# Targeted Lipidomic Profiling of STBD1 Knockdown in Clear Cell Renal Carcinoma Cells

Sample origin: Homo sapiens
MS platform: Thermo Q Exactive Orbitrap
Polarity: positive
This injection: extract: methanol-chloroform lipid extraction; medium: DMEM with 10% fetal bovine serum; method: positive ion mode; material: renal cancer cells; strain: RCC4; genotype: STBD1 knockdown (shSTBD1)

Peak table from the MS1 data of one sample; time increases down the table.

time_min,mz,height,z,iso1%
2.17,569.231,3.8e4,1,36
2.20,508.377,1.9e5,1,29
2.20,556.399,5.7e4,1,26
2.20,553.257,5.7e4,1,34
2.20,536.372,2.8e4,1,34
2.23,464.314,2.2e5,1,25
2.23,440.314,1.5e5,1,23
2.23,490.447,4.7e4,1,38
2.23,486.296,2.4e4,-,-
2.23,892.657,2.3e4,-,-
2.26,351.323,1.1e5,-,-
2.26,694.522,5.3e4,2,69
2.28,446.421,3.7e5,1,28
2.28,468.403,1.1e5,1,27
2.28,848.631,3.2e4,1,61
2.31,407.256,1.2e5,1,24
2.31,804.605,4.5e4,1,59
2.31,650.440,4.1e4,1,38
2.31,840.615,2.4e4,-,-
2.34,424.376,3.5e5,1,25
2.34,323.342,2.3e5,1,24
2.34,534.452,2.0e5,1,36
2.34,447.248,1.7e5,1,26
2.34,716.553,6.3e4,1,45
2.34,466.330,6.2e4,1,27
2.34,760.579,6.0e4,1,48
2.34,501.499,4.5e4,-,-
2.34,745.556,3.1e4,2,70
2.34,463.223,3.0e4,-,-
2.34,676.456,2.9e4,1,53
2.34,378.335,2.7e4,-,-
2.34,664.152,2.3e4,3,81
2.36,370.404,1.9e5,1,25
2.36,299.258,9.7e4,1,24
2.36,300.290,9.0e4,1,17
2.36,475.387,2.8e4,-,-
2.36,357.370,2.6e4,-,-
2.36,537.334,2.4e4,-,-
2.39,453.229,2.6e5,-,-
2.39,380.350,1.5e5,1,21
2.39,312.363,8.3e4,1,21
2.39,672.526,7.8e4,1,33
2.39,723.542,7.2e4,2,96
2.39,338.093,5.2e4,-,-
2.39,425.198,4.8e4,-,-
2.39,358.386,4.5e4,-,-
2.39,435.395,3.5e4,-,-
2.39,306.204,2.7e4,-,-
2.39,620.127,2.6e4,-,-
2.39,698.501,2.4e4,-,-
2.39,796.589,2.4e4,2,95
2.39,600.445,2.4e4,3,83
2.39,869.637,2.3e4,-,-
2.42,341.353,1.8e5,1,24
2.42,847.623,2.3e4,-,-
2.44,649.143,2.3e4,3,111
2.47,313.358,1.4e5,1,24
2.47,427.304,4.1e4,-,-
2.47,470.215,3.1e4,-,-
2.47,634.468,2.2e4,-,-
2.50,355.368,6.7e5,1,21
2.50,408.293,3.2e5,1,29
2.50,490.460,1.6e5,1,32
2.50,430.275,1.1e5,1,27
2.50,326.305,8.0e4,1,27
2.50,628.500,6.5e4,1,41
2.50,321.327,5.4e4,-,-
2.50,753.566,4.3e4,-,-
2.50,395.436,3.5e4,1,37
2.50,371.102,3.2e4,-,-
2.50,245.733,2.5e4,-,-
2.52,546.354,1.7e5,1,30
2.52,428.374,1.4e5,1,24
2.52,584.474,6.3e4,1,38
2.52,452.314,3.5e4,-,-
2.52,803.598,3.2e4,-,-
2.52,614.342,2.7e4,-,-
2.52,774.576,2.7e4,2,91
2.52,848.126,2.3e4,-,-
2.55,314.342,2.8e5,1,23
2.58,354.337,5.0e5,1,24
2.58,336.326,3.0e5,1,24
2.58,346.347,1.6e5,1,23
2.58,392.293,1.4e5,1,22
2.58,398.374,7.3e4,1,20
2.58,540.448,6.0e4,1,29
2.58,399.395,5.8e4,1,25
2.58,395.364,5.3e4,1,26
2.58,319.300,4.4e4,-,-
2.58,212.201,3.4e4,-,-
2.58,634.802,2.4e4,3,62
2.61,550.388,1.4e5,1,29
2.61,825.611,3.2e4,2,80
2.61,563.350,2.9e4,-,-
2.61,683.500,2.5e4,-,-
2.63,482.325,4.6e5,1,26
2.63,752.564,1.0e5,2,84
2.63,557.563,9.7e4,1,41
2.63,504.307,5.3e4,1,22
2.63,526.289,4.0e4,-,-
2.63,399.309,3.3e4,-,-
2.63,579.545,3.1e4,1,33
2.63,855.134,2.8e4,-,-
2.66,369.384,1.5e5,1,25
2.66,374.363,1.2e5,1,27
2.66,298.347,7.9e4,1,24
2.66,496.422,5.1e4,1,32
2.69,478.439,6.7e4,-,-
2.69,668.490,2.3e4,3,100
2.71,284.331,8.5e4,1,23
2.71,804.100,2.8e4,-,-
2.71,508.341,2.4e4,-,-
2.74,408.395,6.4e4,-,-
2.74,372.348,4.5e4,-,-
2.74,818.621,2.5e4,1,43
2.77,413.411,3.1e4,1,34
2.77,876.645,3.0e4,2,72
2.77,660.405,2.6e4,1,44
2.80,691.530,2.1e5,1,43
2.80,353.267,1.5e5,1,20
2.80,415.236,6.5e4,1,23
2.80,690.534,5.0e4,-,-
2.80,724.590,3.6e4,1,45
2.80,717.549,3.1e4,-,-
2.80,483.225,3.1e4,-,-
2.80,653.815,2.5e4,3,84
2.80,712.515,2.4e4,-,-
2.83,713.512,9.0e4,1,39
2.83,256.227,4.4e4,-,-
2.83,686.575,3.4e4,-,-
2.83,398.363,3.2e4,-,-
2.83,774.595,3.1e4,1,48
2.83,713.585,2.8e4,-,-
2.83,323.342,2.8e4,-,-
2.83,453.300,2.3e4,-,-
2.85,781.585,1.4e5,2,96
2.85,530.406,1.2e5,1,36
2.85,487.448,6.3e4,1,32
2.85,459.416,5.1e4,-,-
2.85,473.432,4.1e4,1,27
2.85,334.308,4.0e4,-,-
2.85,624.799,3.5e4,-,-
2.85,730.569,3.4e4,-,-
2.85,520.171,3.2e4,-,-
2.88,250.178,6.5e5,1,16
2.88,430.364,3.4e5,1,23
2.88,266.173,3.4e5,1,12
2.88,221.175,2.9e5,1,12
2.88,362.303,2.3e5,1,24
2.88,431.385,2.1e5,1,23
2.88,445.400,2.1e5,1,34
2.88,211.169,1.9e5,1,14
2.88,271.227,1.9e5,1,18
2.88,406.293,1.6e5,1,24
2.88,417.369,1.4e5,1,24
2.88,226.180,1.1e5,1,15
2.88,209.154,8.5e4,-,-
2.88,270.243,8.2e4,-,-
2.88,222.183,7.0e4,-,-
2.88,244.191,6.4e4,-,-
2.88,220.167,4.5e4,-,-
2.88,383.400,3.9e4,-,-
2.88,639.140,3.0e4,3,97
2.88,208.170,2.9e4,-,-
2.88,249.170,2.5e4,-,-
2.88,386.326,2.4e4,-,-
2.88,294.168,2.4e4,-,-
2.88,956.699,2.3e4,-,-
2.91,424.283,6.5e5,1,25
2.91,227.212,1.4e5,1,16
2.91,508.377,8.7e4,1,28
2.91,210.185,7.2e4,-,-
2.91,236.162,5.1e4,-,-
2.91,237.149,4.8e4,-,-
2.91,371.101,4.5e4,-,-
2.91,229.180,3.8e4,-,-
2.91,444.380,3.5e4,-,-
2.91,854.632,2.9e4,1,60
2.91,520.378,2.6e4,-,-
2.91,664.116,2.4e4,3,86
2.91,601.440,2.3e4,-,-
2.93,457.473,2.0e5,1,30
2.93,501.499,7.2e4,1,36
2.93,832.618,4.1e4,1,43
2.93,368.316,3.3e4,-,-
2.93,356.389,3.0e4,-,-
2.93,266.152,2.6e4,-,-
2.96,899.105,4.4e4,-,-
2.96,687.837,3.5e4,3,78
2.96,686.542,2.9e4,1,51
2.96,905.666,2.7e4,2,117
2.96,721.860,2.2e4,3,112
2.99,356.352,9.9e4,1,24
2.99,340.358,4.2e4,-,-
2.99,642.516,3.5e4,1,35
2.99,609.789,3.0e4,3,104
2.99,883.653,2.9e4,-,-
2.99,673.162,2.8e4,3,113
2.99,493.448,2.6e4,-,-
2.99,624.464,2.5e4,-,-
